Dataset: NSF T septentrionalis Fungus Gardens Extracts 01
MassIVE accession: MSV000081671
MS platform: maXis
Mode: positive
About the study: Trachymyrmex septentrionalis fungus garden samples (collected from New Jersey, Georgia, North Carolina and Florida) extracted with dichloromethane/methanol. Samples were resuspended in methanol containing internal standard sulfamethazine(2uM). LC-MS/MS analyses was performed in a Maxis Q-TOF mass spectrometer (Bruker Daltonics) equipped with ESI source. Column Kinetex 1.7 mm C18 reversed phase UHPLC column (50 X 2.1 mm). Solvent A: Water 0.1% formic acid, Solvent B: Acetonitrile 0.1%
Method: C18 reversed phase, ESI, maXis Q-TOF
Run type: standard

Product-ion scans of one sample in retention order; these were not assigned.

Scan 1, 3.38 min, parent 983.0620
{"peaks": [[943.9979, 27], [923.0211, 23], [922.0106, 100], [781.1784, 9], [562.8430, 9], [451.4877, 16], [449.9010, 10], [377.9127, 11], [346.0502, 9], [295.0956, 9]]}

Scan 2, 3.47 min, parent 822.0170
{"peaks": [[822.0158, 100], [786.2844, 15], [725.0447, 12], [614.0605, 13], [584.9257, 17], [516.8550, 15], [514.7563, 15], [498.9319, 18], [305.9169, 15], [248.0155, 14]]}

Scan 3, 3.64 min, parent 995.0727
{"peaks": [[923.0354, 8], [922.0099, 100], [787.0101, 9], [786.8625, 7], [742.8121, 10], [740.3160, 15], [738.9072, 9], [734.9984, 8], [702.8813, 8], [607.1141, 10]]}

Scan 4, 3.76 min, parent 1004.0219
{"peaks": [[945.9814, 13], [945.0051, 21], [943.9932, 100], [834.6311, 11], [824.7676, 11], [694.9666, 11], [662.8793, 11], [546.5180, 9], [420.9063, 10], [303.1861, 12]]}

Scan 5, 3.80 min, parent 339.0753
{"peaks": [[339.0740, 100], [274.1024, 20], [273.1025, 69], [258.0711, 22], [257.2650, 18], [256.2635, 23], [218.0187, 23], [201.0541, 57], [184.0101, 38], [183.0257, 19]]}

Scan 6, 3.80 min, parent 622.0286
{"peaks": [[622.0325, 100], [540.0192, 16], [510.1795, 11], [475.9831, 13], [470.0432, 15], [461.9552, 10], [457.2847, 11], [395.0037, 11], [383.0009, 11], [351.9688, 15]]}

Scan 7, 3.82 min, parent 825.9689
{"peaks": [[825.9703, 100], [822.0219, 25], [796.7702, 10], [724.9733, 19], [683.1644, 15], [670.9261, 12], [625.0498, 11], [552.9188, 12], [515.3823, 10], [215.1223, 12]]}

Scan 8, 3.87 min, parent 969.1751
{"peaks": [[792.9678, 3], [739.5354, 4], [662.1062, 5], [661.1007, 21], [660.1016, 26], [659.0985, 100], [626.0853, 3], [334.0621, 4], [333.0645, 12], [311.0828, 7]]}

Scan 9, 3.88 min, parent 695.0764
{"peaks": [[661.1053, 7], [660.1067, 21], [659.1024, 100], [513.5614, 7], [421.0262, 6], [385.0477, 63], [367.0402, 20], [349.0284, 22], [333.0620, 12], [311.0793, 11]]}

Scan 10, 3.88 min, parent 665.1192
{"peaks": [[645.1129, 23], [562.9793, 14], [458.9235, 13], [433.1602, 19], [385.0501, 27], [356.0613, 14], [355.0419, 100], [349.0320, 24], [322.0463, 14], [267.0882, 14]]}

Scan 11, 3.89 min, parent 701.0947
{"peaks": [[681.0704, 7], [663.0889, 6], [661.1082, 8], [660.1005, 7], [357.0453, 7], [356.0470, 13], [355.0450, 100], [334.0670, 6], [333.0622, 42], [311.0808, 9]]}

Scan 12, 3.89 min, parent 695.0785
{"peaks": [[681.0917, 15], [660.1157, 23], [659.0953, 100], [513.5919, 14], [387.0703, 13], [385.0496, 80], [368.0445, 20], [367.0367, 24], [349.0323, 18], [333.0655, 17]]}

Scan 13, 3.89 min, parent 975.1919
{"peaks": [[885.0122, 4], [788.9960, 5], [681.0782, 6], [464.9411, 5], [356.0455, 22], [355.2692, 4], [355.0447, 100], [333.0663, 23], [314.0738, 4], [311.0792, 6]]}

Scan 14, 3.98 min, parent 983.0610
{"peaks": [[923.0263, 23], [922.0113, 100], [804.7934, 16], [769.3185, 14], [620.6992, 17], [448.9292, 16], [374.8421, 15], [365.1065, 22], [333.0608, 18], [272.8632, 17]]}

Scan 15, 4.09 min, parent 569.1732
{"peaks": [[500.9111, 12], [438.0009, 11], [423.9662, 12], [414.8506, 14], [398.1266, 65], [301.8313, 11], [291.0935, 100], [279.0939, 21], [226.0633, 14], [204.0923, 12]]}

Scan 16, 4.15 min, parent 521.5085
{"peaks": [[474.9422, 54], [449.3917, 55], [389.8728, 100], [371.4348, 56], [359.2393, 70], [357.8988, 56], [322.9414, 84], [292.9413, 70], [247.9344, 69], [213.1762, 89]]}

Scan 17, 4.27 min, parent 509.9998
{"peaks": [[495.2997, 31], [451.4881, 51], [451.0148, 29], [439.1183, 45], [438.1432, 39], [424.4729, 100], [417.1322, 52], [415.1366, 74], [377.9751, 75], [330.9699, 32]]}

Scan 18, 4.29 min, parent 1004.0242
{"peaks": [[944.9917, 26], [943.9932, 100], [922.0015, 38], [910.3666, 19], [760.0692, 18], [643.8678, 19], [493.0439, 23], [399.1710, 18], [398.8166, 22], [276.9364, 18]]}

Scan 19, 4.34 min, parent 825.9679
{"peaks": [[825.9688, 100], [822.0218, 15], [786.9175, 13], [647.0350, 14], [567.1349, 14], [541.1238, 19], [443.9715, 13], [440.9102, 15], [376.7190, 25], [219.1128, 13]]}

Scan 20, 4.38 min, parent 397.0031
{"peaks": [[331.2023, 11], [292.9667, 13], [267.9939, 12], [222.0371, 19], [221.0252, 14], [220.0285, 100], [205.0340, 31], [204.0354, 55], [191.0191, 12], [178.0140, 13]]}

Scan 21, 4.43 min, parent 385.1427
{"peaks": [[319.1650, 6], [298.9520, 6], [297.1059, 8], [214.0974, 55], [200.1195, 27], [198.1003, 100], [196.8567, 6], [187.1114, 8], [186.1090, 7], [181.0416, 9]]}

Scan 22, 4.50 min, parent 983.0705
{"peaks": [[923.0281, 15], [922.0089, 100], [911.8085, 16], [848.8517, 16], [751.9947, 18], [735.6655, 17], [728.9344, 16], [640.6921, 19], [346.0126, 17], [285.0229, 16]]}

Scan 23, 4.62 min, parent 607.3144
{"peaks": [[470.2124, 7], [379.9214, 10], [356.0383, 11], [279.1904, 19], [278.1896, 100], [278.1564, 7], [234.1366, 11], [233.1310, 33], [230.0647, 8], [191.0857, 7]]}

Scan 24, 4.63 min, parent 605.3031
{"peaks": [[520.1189, 11], [404.0707, 7], [336.9214, 8], [279.1833, 7], [278.1911, 100], [240.9781, 10], [240.1492, 7], [234.1402, 10], [233.1326, 11], [193.0952, 7]]}

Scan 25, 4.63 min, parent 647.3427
{"peaks": [[529.0679, 17], [473.0624, 14], [465.9273, 12], [443.9365, 12], [430.8427, 11], [349.1533, 13], [279.1923, 93], [278.1926, 100], [234.1397, 23], [191.1117, 12]]}

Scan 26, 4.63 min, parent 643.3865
{"peaks": [[622.9639, 3], [517.1008, 4], [328.8059, 4], [307.9873, 3], [279.1953, 11], [278.1894, 100], [261.9138, 3], [233.1302, 25], [204.0876, 3], [179.0818, 3]]}

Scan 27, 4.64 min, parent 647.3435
{"peaks": [[609.2196, 17], [578.6296, 17], [517.1168, 18], [372.9002, 19], [279.1955, 100], [278.1893, 85], [233.1351, 19], [210.1250, 20], [209.1181, 17], [179.0885, 18]]}

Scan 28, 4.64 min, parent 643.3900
{"peaks": [[505.0401, 7], [443.1480, 6], [430.3035, 7], [424.4676, 6], [280.2070, 9], [279.1942, 51], [278.1902, 100], [233.1333, 32], [219.1086, 9], [205.1025, 8]]}

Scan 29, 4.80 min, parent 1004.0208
{"peaks": [[944.9912, 26], [944.1672, 11], [943.9908, 100], [922.0038, 10], [823.2381, 8], [790.8561, 8], [551.2502, 10], [462.2977, 8], [458.9096, 8], [325.1920, 10]]}

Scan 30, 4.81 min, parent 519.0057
{"peaks": [[507.4969, 30], [455.5038, 30], [451.4991, 50], [395.4832, 100], [371.0332, 36], [354.8011, 26], [311.9426, 26], [310.9778, 32], [286.9981, 27], [229.1368, 31]]}

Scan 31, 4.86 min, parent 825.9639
{"peaks": [[825.9731, 100], [822.0159, 19], [630.8553, 17], [582.7874, 15], [550.9232, 14], [384.9578, 16], [331.0163, 16], [324.1099, 14], [298.9207, 14], [291.0238, 17]]}

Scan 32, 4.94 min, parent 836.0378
{"peaks": [[808.0038, 100], [664.8945, 19], [578.5341, 18], [577.5182, 36], [576.5087, 32], [575.5020, 57], [392.9307, 20], [363.8250, 21], [360.3301, 20], [222.0882, 19]]}

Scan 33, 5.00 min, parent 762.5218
{"peaks": [[680.1397, 19], [646.8809, 20], [586.9917, 18], [577.5166, 100], [576.5010, 41], [575.5055, 70], [533.0356, 20], [393.2357, 21], [351.2346, 19], [209.1157, 33]]}

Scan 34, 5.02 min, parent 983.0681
{"peaks": [[923.0074, 24], [922.0080, 100], [905.1905, 13], [846.9658, 20], [710.4783, 12], [708.7058, 15], [652.3060, 15], [454.1251, 17], [393.9248, 21], [263.0932, 15]]}

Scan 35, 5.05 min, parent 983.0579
{"peaks": [[949.9521, 12], [923.0125, 24], [921.9996, 100], [781.0923, 14], [739.5751, 12], [669.0219, 12], [510.0841, 18], [496.8853, 12], [360.0385, 14], [359.0136, 15]]}

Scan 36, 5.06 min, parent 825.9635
{"peaks": [[825.9661, 100], [822.0164, 39], [750.4725, 9], [743.1614, 10], [728.4725, 10], [654.4044, 9], [643.1799, 9], [632.2033, 9], [497.3894, 10], [452.7811, 9]]}

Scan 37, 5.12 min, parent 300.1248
{"peaks": [[298.3162, 1], [294.9744, 1], [287.1079, 5], [286.1077, 16], [270.1041, 2], [269.1006, 13], [268.0964, 100], [212.1082, 8], [185.1149, 3], [184.1097, 2]]}

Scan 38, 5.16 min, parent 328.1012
{"peaks": [[328.1008, 85], [320.0937, 11], [319.2206, 5], [319.0960, 100], [316.0853, 5], [310.0691, 5], [286.1068, 24], [285.1076, 7], [269.1003, 18], [268.0958, 77]]}

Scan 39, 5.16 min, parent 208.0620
{"peaks": [[203.0884, 5], [188.0491, 17], [185.1178, 13], [184.1124, 100], [184.0668, 12], [184.0384, 8], [181.0856, 13]]}

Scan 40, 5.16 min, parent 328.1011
{"peaks": [[328.1010, 99], [320.0944, 7], [319.0946, 100], [310.1156, 8], [298.0844, 11], [286.1066, 12], [274.9238, 8], [269.0975, 7], [268.0983, 29], [239.0592, 7]]}

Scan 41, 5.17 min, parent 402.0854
{"peaks": [[402.0878, 100], [384.0731, 94], [346.0952, 37], [334.0987, 12], [328.0853, 23], [316.0950, 16], [310.0818, 21], [298.0719, 18], [285.8951, 8], [268.0943, 16]]}

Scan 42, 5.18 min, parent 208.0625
{"peaks": [[196.5548, 100], [194.0482, 42], [184.1230, 43], [181.0512, 50]]}

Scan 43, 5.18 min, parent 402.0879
{"peaks": [[402.0833, 100], [393.1921, 17], [384.0706, 35], [346.0926, 27], [334.1025, 16], [328.0847, 31], [310.0735, 16], [295.1396, 19], [281.0621, 21], [276.0874, 16]]}

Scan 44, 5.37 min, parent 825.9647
{"peaks": [[825.9662, 100], [823.0128, 12], [740.9868, 11], [652.2479, 11], [475.9955, 15], [414.9005, 17], [373.0678, 14], [323.1768, 14], [283.1793, 13], [280.8259, 12]]}

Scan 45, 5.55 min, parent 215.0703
{"peaks": [[212.2248, 14], [212.1080, 95], [204.0622, 19], [196.1073, 18], [195.0598, 24], [184.1573, 16], [184.1135, 100], [183.0951, 22], [182.0985, 13], [168.0820, 13]]}

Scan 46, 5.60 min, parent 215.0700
{"peaks": [[213.0677, 8], [212.1425, 7], [212.1075, 100], [196.1142, 14], [188.1037, 9], [185.1147, 15], [184.1712, 8], [184.1131, 47], [183.0697, 7], [167.0924, 8]]}

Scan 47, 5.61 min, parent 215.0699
{"peaks": [[212.1057, 100], [212.0777, 3], [204.0663, 5], [188.1094, 8], [185.1159, 9], [184.1156, 28], [182.0954, 12], [179.0963, 3], [171.8440, 2], [167.0691, 5]]}

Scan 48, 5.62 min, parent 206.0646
{"peaks": [[188.0700, 100], [184.1046, 65], [182.0930, 61], [128.7641, 44]]}

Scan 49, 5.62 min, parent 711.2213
{"peaks": [[488.8542, 5], [456.0449, 4], [449.1926, 7], [417.1043, 20], [416.1013, 100], [400.1033, 5], [399.0955, 8], [398.0912, 96], [373.1097, 5], [336.1147, 9]]}

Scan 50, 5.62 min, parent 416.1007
{"peaks": [[416.1034, 100], [398.0952, 67], [388.0678, 34], [370.0562, 26], [334.0966, 42], [316.0872, 47], [298.0728, 26], [294.0999, 31], [276.0921, 25], [268.1005, 28]]}

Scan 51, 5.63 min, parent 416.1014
{"peaks": [[399.0958, 15], [398.0929, 100], [388.0689, 17], [346.1009, 31], [334.0908, 30], [310.0722, 16], [294.1012, 18], [280.0626, 16], [276.0915, 22], [258.0771, 23]]}

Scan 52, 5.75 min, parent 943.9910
{"peaks": [[943.9898, 100], [907.9449, 9], [828.8274, 9], [657.9831, 10], [577.5073, 9], [563.6898, 10], [431.9912, 10], [424.4733, 15], [422.0431, 9], [246.9948, 9]]}

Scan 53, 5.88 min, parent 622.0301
{"peaks": [[622.0292, 100], [586.7645, 11], [540.0082, 40], [503.3331, 12], [437.0981, 11], [412.9288, 14], [373.2600, 13], [289.0223, 11], [246.0324, 13], [211.1407, 17]]}

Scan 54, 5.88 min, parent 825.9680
{"peaks": [[825.9713, 100], [823.0279, 18], [822.0103, 18], [715.0356, 14], [700.9017, 16], [693.9382, 15], [577.9904, 15], [574.2740, 13], [535.0406, 14], [446.8230, 16]]}

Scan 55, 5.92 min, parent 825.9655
{"peaks": [[825.9637, 100], [792.6982, 14], [680.6152, 13], [649.6776, 14], [619.8414, 13], [377.8598, 17], [357.9142, 15], [265.0971, 12], [211.2100, 12], [176.0322, 21]]}

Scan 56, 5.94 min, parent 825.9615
{"peaks": [[825.9637, 100], [683.0712, 13], [657.5724, 14], [652.9979, 15], [612.0050, 13], [595.1277, 12], [562.0232, 14], [442.7988, 12], [420.9175, 12], [325.0280, 13]]}

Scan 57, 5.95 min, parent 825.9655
{"peaks": [[825.9624, 100], [642.0850, 14], [601.7790, 13], [571.2102, 19], [546.2419, 14], [528.6812, 15], [490.6924, 16], [458.9311, 14], [363.4280, 23], [311.9299, 22]]}

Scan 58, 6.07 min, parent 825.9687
{"peaks": [[825.9611, 100], [822.0402, 10], [704.6235, 11], [688.2667, 11], [676.9515, 13], [552.8300, 11], [531.9555, 10], [507.1616, 11], [392.1887, 10], [340.0923, 14]]}

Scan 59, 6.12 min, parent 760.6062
{"peaks": [[760.6068, 83], [578.5211, 44], [577.5202, 100], [576.5047, 27], [575.5065, 52], [498.3798, 33], [468.0484, 24], [414.2728, 23], [239.2356, 39], [184.0751, 21]]}

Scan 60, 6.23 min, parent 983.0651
{"peaks": [[943.9821, 21], [923.0067, 13], [922.0078, 100], [915.8633, 13], [884.0179, 13], [626.5676, 13], [554.7631, 16], [541.3372, 13], [481.0068, 16], [296.2242, 13]]}
